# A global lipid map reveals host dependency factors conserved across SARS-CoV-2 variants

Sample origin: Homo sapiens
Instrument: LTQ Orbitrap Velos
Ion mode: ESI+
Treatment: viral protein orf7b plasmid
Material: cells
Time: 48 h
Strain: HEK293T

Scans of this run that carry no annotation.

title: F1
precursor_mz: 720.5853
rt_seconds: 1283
productMz: [184.028, 185.063, 186.059, 479.483, 480.446, 577.850, 579.601]
I: [100, 30, 12, 3, 3, 2, 13]

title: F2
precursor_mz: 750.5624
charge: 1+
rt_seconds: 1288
productMz: [184.044, 185.024, 185.973, 359.370, 364.327, 387.347, 390.297, 392.374, 462.543, 603.599, 609.615, 625.649, 626.481, 652.640, 663.017, 663.631, 706.553, 707.581, 718.608, 721.373, 729.580, 732.556]
I: [100, 22, 5, 4, 9, 8, 3, 11, 6, 8, 7, 8, 32, 6, 4, 21, 9, 18, 3, 8, 6, 9]

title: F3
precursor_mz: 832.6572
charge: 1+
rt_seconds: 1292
productMz: [184.156, 633.793, 647.827, 649.662, 691.687, 766.666, 772.672, 773.722, 774.686, 796.674, 797.728, 814.783, 821.497, 822.697, 823.658]
I: [12, 5, 9, 4, 26, 7, 14, 27, 100, 2, 2, 3, 3, 3, 3]

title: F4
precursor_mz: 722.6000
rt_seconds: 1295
productMz: [184.050, 184.074, 185.078, 186.079, 722.601]
I: [2, 100, 26, 11, 3]

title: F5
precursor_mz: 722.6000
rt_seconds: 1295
productMz: [184.009, 185.019, 186.031]
I: [100, 29, 11]

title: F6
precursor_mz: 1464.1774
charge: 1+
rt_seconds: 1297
productMz: [718.863, 719.978, 720.610, 721.218, 734.575, 744.539, 758.580, 903.624, 926.985, 927.672, 1405.057]
I: [2, 9, 100, 3, 14, 77, 16, 6, 2, 9, 5]

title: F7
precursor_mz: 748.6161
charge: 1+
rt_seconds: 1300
productMz: [184.000, 185.008, 186.004, 386.342, 483.323, 607.540, 625.538, 705.473]
I: [94, 22, 7, 6, 4, 14, 6, 100]

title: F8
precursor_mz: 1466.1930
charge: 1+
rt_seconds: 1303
productMz: [720.582, 721.606, 734.634, 744.840, 746.620, 760.610, 903.563, 929.709, 1407.221]
I: [86, 4, 11, 2, 100, 14, 8, 8, 7]

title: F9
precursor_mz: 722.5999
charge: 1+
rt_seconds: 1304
productMz: [184.074, 185.078, 186.079]
I: [100, 28, 12]

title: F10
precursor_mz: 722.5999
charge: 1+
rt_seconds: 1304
productMz: [184.016, 185.052, 186.011, 705.018, 705.668]
I: [100, 35, 12, 2, 5]

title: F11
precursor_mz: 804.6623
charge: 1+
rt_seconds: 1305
productMz: [120.967, 146.983, 164.009, 184.074, 185.078, 186.079, 386.280, 387.287, 398.802, 415.325, 427.058, 440.314, 485.454, 493.895, 586.747, 608.914, 641.551, 663.536, 745.522, 758.296, 761.522, 785.897]
I: [16, 18, 31, 100, 22, 21, 12, 7, 5, 13, 6, 5, 6, 6, 9, 5, 25, 66, 13, 5, 8, 5]

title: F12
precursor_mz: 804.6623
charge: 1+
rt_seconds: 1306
productMz: [184.061, 185.216, 385.467, 386.402, 390.317, 418.430, 419.330, 420.420, 464.376, 523.291, 605.762, 619.742, 663.605, 664.516, 681.681, 745.608, 746.643, 747.616, 761.531, 775.716, 786.044, 786.842]
I: [10, 4, 5, 6, 24, 8, 27, 6, 4, 8, 6, 23, 100, 10, 10, 84, 43, 6, 88, 4, 8, 10]

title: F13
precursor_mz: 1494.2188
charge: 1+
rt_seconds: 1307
productMz: [746.663, 747.717, 748.718, 760.722, 761.711, 762.782, 929.824, 930.798, 931.770, 1434.800, 1435.440]
I: [63, 100, 50, 9, 14, 9, 4, 6, 5, 3, 5]

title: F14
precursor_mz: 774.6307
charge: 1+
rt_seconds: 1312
productMz: [184.100, 185.083, 186.117, 731.556]
I: [100, 15, 5, 11]

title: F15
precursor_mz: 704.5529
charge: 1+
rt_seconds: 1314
productMz: [95.086, 100.009, 111.912, 121.102, 123.839, 184.075, 228.275, 266.286, 267.289, 268.293, 309.300, 313.274, 314.278, 339.291, 340.295, 341.298, 364.264, 365.268, 366.270, 681.997]
I: [3, 2, 2, 4, 2, 10, 2, 7, 13, 3, 2, 4, 7, 53, 100, 62, 7, 11, 7, 2]

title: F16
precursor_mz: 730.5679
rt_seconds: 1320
productMz: [339.314, 340.352, 341.345, 390.326, 391.348, 392.343, 712.569]
I: [16, 28, 17, 66, 100, 65, 31]

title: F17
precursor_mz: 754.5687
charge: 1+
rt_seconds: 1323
productMz: [361.300, 362.277, 363.291, 392.303, 393.295, 394.313, 613.537, 695.527, 710.633, 711.514, 735.797, 736.638]
I: [20, 34, 18, 64, 100, 59, 5, 13, 3, 11, 4, 41]

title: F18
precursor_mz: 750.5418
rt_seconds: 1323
productMz: [163.986, 412.279, 441.265, 459.257, 587.564, 609.570, 627.562, 707.524, 708.150]
I: [3, 11, 3, 2, 4, 7, 4, 100, 50]

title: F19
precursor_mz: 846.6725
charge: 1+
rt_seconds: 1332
productMz: [184.060, 578.487, 661.676, 684.749, 705.820, 786.792, 788.633, 789.250]
I: [26, 4, 57, 4, 3, 4, 100, 2]

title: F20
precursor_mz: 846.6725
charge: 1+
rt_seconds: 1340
productMz: [661.687, 705.619, 706.396, 786.720, 787.833, 788.694]
I: [70, 100, 3, 6, 9, 94]

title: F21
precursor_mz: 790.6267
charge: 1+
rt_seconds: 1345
productMz: [184.037, 185.041, 186.056, 506.337, 746.597, 747.609]
I: [100, 21, 6, 3, 3, 3]

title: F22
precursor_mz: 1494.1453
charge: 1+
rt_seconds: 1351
productMz: [310.285, 340.329, 605.562, 606.658, 607.617, 732.905, 734.581, 745.922, 747.390, 748.546, 774.754, 1451.489]
I: [26, 4, 30, 51, 100, 10, 39, 7, 68, 8, 4, 15]

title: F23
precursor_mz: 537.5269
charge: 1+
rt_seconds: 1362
productMz: [99.075, 113.048, 122.973, 127.131, 137.141, 141.043, 151.187, 155.132, 169.013, 183.229, 225.208, 239.224, 257.252, 263.271, 279.714, 281.224, 282.240, 297.253, 299.265, 309.369, 518.870, 519.808]
I: [7, 6, 6, 11, 5, 16, 2, 15, 7, 6, 19, 11, 7, 23, 2, 100, 9, 23, 18, 2, 3, 13]

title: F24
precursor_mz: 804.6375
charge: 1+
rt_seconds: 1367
productMz: [120.967, 164.009, 184.074, 185.078, 186.079, 804.639]
I: [1, 1, 34, 6, 2, 100]

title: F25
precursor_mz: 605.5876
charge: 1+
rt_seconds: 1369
productMz: [265.203, 299.237, 300.289, 341.276, 346.364, 369.342, 569.621, 570.581, 588.507]
I: [4, 80, 4, 15, 74, 2, 5, 100, 88]

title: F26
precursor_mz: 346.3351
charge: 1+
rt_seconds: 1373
productMz: [83.036, 93.075, 95.071, 97.079, 98.087, 107.132, 109.098, 111.137, 121.017, 123.148, 135.039, 139.107, 149.094, 150.073, 158.139, 163.133, 253.265, 254.290, 271.320, 272.296, 290.297, 328.391]
I: [6, 5, 12, 10, 4, 6, 7, 6, 20, 5, 25, 4, 13, 5, 6, 7, 9, 52, 17, 100, 5, 6]

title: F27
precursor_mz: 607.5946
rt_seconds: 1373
productMz: [95.086, 109.102, 184.158, 191.245, 222.144, 330.692, 338.908, 439.208, 495.268, 551.333, 597.938]
I: [4, 6, 4, 4, 4, 4, 4, 7, 100, 60, 4]

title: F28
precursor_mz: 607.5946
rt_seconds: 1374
productMz: [299.249, 300.225, 301.258, 341.409, 342.232, 343.382, 346.407, 347.354, 348.311, 495.272, 551.284, 552.052, 570.581, 571.628, 572.544, 588.467, 589.914, 590.602, 591.432]
I: [24, 38, 22, 3, 6, 4, 13, 31, 19, 18, 100, 3, 5, 12, 93, 4, 28, 58, 2]

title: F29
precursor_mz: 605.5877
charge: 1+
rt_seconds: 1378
productMz: [264.283, 265.330, 299.241, 341.316, 345.340, 346.342, 569.901, 570.569, 575.689, 586.432, 587.647, 588.624]
I: [22, 21, 74, 10, 4, 70, 10, 100, 4, 4, 39, 64]

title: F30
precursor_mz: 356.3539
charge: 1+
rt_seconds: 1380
productMz: [87.111, 88.070, 102.125, 133.029, 175.159, 242.206, 268.135, 286.059, 296.264, 299.227, 300.200, 312.827, 320.281, 347.408, 356.356]
I: [25, 54, 9, 11, 10, 5, 6, 9, 9, 12, 19, 3, 16, 25, 100]
